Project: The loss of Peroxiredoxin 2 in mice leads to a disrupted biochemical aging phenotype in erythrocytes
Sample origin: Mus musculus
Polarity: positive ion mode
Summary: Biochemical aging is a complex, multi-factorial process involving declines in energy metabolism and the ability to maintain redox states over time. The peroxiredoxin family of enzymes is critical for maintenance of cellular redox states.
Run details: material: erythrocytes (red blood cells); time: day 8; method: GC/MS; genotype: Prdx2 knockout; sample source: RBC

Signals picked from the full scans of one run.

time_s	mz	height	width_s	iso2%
874	206.2	3.3e5	8	-
880	206.4	4.8e5	2	-
883	449.5	2.8e5	2	-
883	464.5	2.7e5	1	14
883	333.4	1.6e6	1	6
883	374.4	1.5e6	1	-
883	373.5	1.0e6	1	-
883	219.3	8.5e5	2	-
883	150.2	8.1e5	2	-
883	151.2	7.8e5	2	-
883	332.4	7.6e5	1	-
883	113.1	6.8e5	1	-
883	261.3	6.7e5	2	14
883	124.2	6.0e5	2	-
883	126.1	5.0e5	2	-
883	260.3	4.6e5	2	-
883	218.3	4.4e5	2	-
883	221.2	4.1e5	2	-
883	153.2	3.5e5	2	-
883	112.1	3.5e5	2	-
883	99.1	3.5e5	2	-
883	449.2	3.2e5	1	6
883	167.2	3.1e5	2	-
883	358.3	2.7e5	2	-
883	152.2	2.6e5	2	-
883	131.1	3.3e6	2	-
883	359.4	1.1e6	2	9
883	76.0	9.9e5	2	-
883	125.1	8.4e5	2	-
883	165.2	7.3e5	2	-
883	166.2	5.4e5	1	-
883	164.2	4.9e5	2	-
883	139.2	4.3e5	2	-
883	179.2	4.1e5	2	-
883	220.3	3.7e5	2	-
883	138.2	3.5e5	2	-
883	86.2	2.8e5	1	-
883	98.1	2.8e5	2	-
883	234.3	2.6e5	2	-
884	191.1	7.2e5	2	-
884	193.2	6.7e5	2	-
884	110.2	5.5e5	2	-
884	274.3	4.1e5	2	-
884	329.4	8.2e6	1	5
884	75.0	6.2e6	1	-
884	368.4	5.7e6	1	5
884	57.1	4.5e6	2	7
884	119.1	4.4e6	1	-
884	121.1	4.1e6	1	-
884	353.3	4.0e6	1	6
884	55.1	3.7e6	2	-
884	107.1	3.7e6	1	-
884	71.1	3.2e6	1	-
884	133.1	2.9e6	2	-
884	109.1	2.5e6	2	-
884	135.1	2.1e6	2	-
884	247.3	2.1e6	2	8
884	161.2	1.9e6	1	-
884	255.2	1.9e6	1	9
884	213.2	1.9e6	1	-
884	458.4	1.8e6	1	8
884	160.2	1.6e6	1	-
884	83.1	1.6e6	2	-
884	128.1	1.5e6	1	-
884	123.1	1.5e6	2	-
884	146.2	1.4e6	2	-
884	163.2	1.4e6	2	-
884	132.2	1.3e6	2	-
884	203.2	1.2e6	1	-
884	149.2	1.2e6	2	-
884	217.3	1.1e6	1	-
884	173.2	1.1e6	1	-
884	157.1	1.0e6	1	-
884	134.2	1.0e6	2	-
884	108.1	1.0e6	2	-
884	275.3	9.9e5	2	9
884	94.1	9.5e5	2	-
884	327.2	9.4e5	2	-
884	77.1	9.3e5	1	-
884	111.2	9.0e5	2	-
884	199.2	8.9e5	1	-
884	118.1	8.8e5	2	-
884	72.1	8.3e5	2	-
884	127.2	8.1e5	1	-
884	56.2	7.9e5	2	-
884	175.2	7.9e5	2	-
884	122.2	7.9e5	2	-
884	189.2	7.8e5	1	-
884	233.3	7.7e5	1	-
884	158.2	7.5e5	1	-
884	137.2	7.0e5	2	-
884	205.3	6.9e5	2	-
884	177.2	6.9e5	2	-
884	214.3	6.8e5	1	-
884	443.4	6.8e5	1	-
884	171.2	6.8e5	1	-
884	259.3	6.5e5	2	-
884	367.3	6.4e5	1	-
884	68.2	6.4e5	1	-
884	326.2	6.3e5	2	-
884	301.3	6.2e5	1	-
884	187.2	5.9e5	2	-
884	174.2	5.6e5	1	-
884	116.1	5.4e5	1	-
884	82.1	5.3e5	2	-
884	85.1	5.1e5	2	-
884	245.2	5.0e5	1	-
884	246.3	4.8e5	2	-
884	142.2	4.8e5	1	-
884	325.2	4.7e5	2	-
884	200.2	4.5e5	1	-
884	136.2	4.2e5	2	-
884	241.3	3.8e5	1	-
884	228.3	3.7e5	1	-
884	204.3	3.7e5	2	-
884	229.3	3.7e5	1	-
884	188.3	3.6e5	2	-
884	101.1	3.6e5	2	-
884	340.4	3.5e5	1	-
884	141.3	3.5e5	2	-
884	283.2	3.5e5	2	28
884	444.4	3.5e5	1	-
884	457.4	3.3e5	1	-
884	181.2	3.3e5	2	-
884	273.2	3.3e5	1	-
884	190.3	3.2e5	2	-
884	156.1	3.0e5	2	-
884	61.1	2.9e5	2	-
884	351.7	2.8e5	1	-
884	299.4	2.7e5	1	-
884	202.2	2.7e5	2	-
884	78.1	2.7e5	2	-
884	339.4	2.6e5	1	-
884	129.0	1.6e7	1	-
884	73.0	1.2e7	2	-
884	95.1	5.7e6	1	23
884	145.1	4.3e6	1	-
884	81.1	3.8e6	2	-
884	69.1	3.8e6	1	-
884	93.1	3.7e6	1	-
884	105.1	3.2e6	1	-
884	147.1	2.8e6	2	-
884	91.1	2.8e6	1	-
884	120.1	2.5e6	1	-
884	159.2	2.4e6	1	-
884	67.1	2.3e6	1	-
884	79.1	2.2e6	1	-
884	143.1	2.2e6	1	-
884	328.4	2.1e6	2	-
884	117.1	1.6e6	1	-
884	106.2	1.2e6	2	-
884	92.2	1.1e6	1	-
884	144.2	1.0e6	1	-
884	148.2	9.3e5	2	-
884	70.2	8.9e5	2	-
884	326.6	8.5e5	2	-
884	155.1	7.9e5	1	-
884	201.2	7.8e5	1	-
884	115.1	7.5e5	1	-
884	185.2	7.3e5	1	-
884	215.3	6.9e5	1	-
884	162.3	6.4e5	3	-
884	206.3	6.1e5	2	-
884	80.2	5.6e5	1	-
884	104.1	5.6e5	2	-
884	273.4	5.0e5	2	-
884	197.2	4.8e5	1	-
884	196.2	4.7e5	2	-
884	103.1	4.6e5	2	-
884	172.2	4.6e5	1	-
884	89.1	4.3e5	1	-
884	216.3	4.2e5	2	-
884	227.2	4.1e5	1	-
884	169.1	3.9e5	1	-
884	195.2	3.7e5	1	-
884	192.2	3.3e5	2	-
884	53.1	3.2e5	1	-
884	186.2	3.2e5	1	-
884	54.2	3.1e5	2	-
884	170.2	2.9e5	1	-
884	183.3	2.7e5	2	-
884	168.2	2.6e5	1	-
890	280.4	2.6e5	2	-
892	206.4	4.4e5	4	-
893	280.6	3.7e5	2	-
894	206.2	4.5e5	6	-
901	206.1	3.9e5	4	-
902	280.5	2.8e5	5	-
904	340.7	3.9e5	2	-
910	206.3	5.2e5	3	-
918	72.5	4.7e5	3	-
931	206.4	6.0e5	3	-
938	340.8	3.8e5	2	-
938	206.5	5.9e5	4	-
945	72.2	2.6e5	6	-
949	206.1	3.2e5	5	-
949	206.6	8.2e5	2	-
950	72.3	3.0e5	2	-
955	146.7	2.8e5	2	-
956	311.3	3.5e5	4	-
961	72.6	7.4e5	2	-
965	206.1	4.1e5	2	-
965	325.0	2.8e5	6	-
967	72.5	3.4e5	4	-
968	206.3	4.2e5	2	-
971	206.2	3.2e5	2	-
973	206.0	2.9e5	6	-
974	280.7	6.0e5	2	-
979	72.4	4.7e5	1	-
980	280.5	2.6e5	2	-
981	206.2	5.0e5	3	-
983	96.0	3.1e5	9	-
984	311.3	8.3e5	2	12
988	72.4	4.1e5	2	-
990	206.1	3.5e5	8	-
998	221.2	2.9e5	8	-
1003	72.4	4.7e5	2	-
1010	355.1	2.6e5	7	-
1010	342.1	3.0e5	12	-
1012	280.6	3.7e5	3	-
1012	206.2	3.7e5	7	-
1012	267.1	2.6e5	4	-
1014	205.6	2.6e5	3	-
1022	280.7	4.8e5	3	-
1024	206.5	8.8e5	3	-
1028	72.3	3.7e5	1	-
1030	205.9	2.9e5	2	-
1032	206.4	4.0e5	4	-
1033	72.4	3.2e5	2	-
1034	206.1	3.6e5	3	-
1040	206.3	3.0e5	3	-
1042	355.1	2.9e5	2	-
1044	311.3	3.6e5	2	-
1045	206.4	3.4e5	2	-
1049	72.4	4.7e5	4	-
1056	206.3	5.7e5	7	-
1056	72.2	2.9e5	3	-
1064	72.4	3.7e5	4	-
1071	72.3	3.0e5	4	-
1081	72.5	7.3e5	1	-
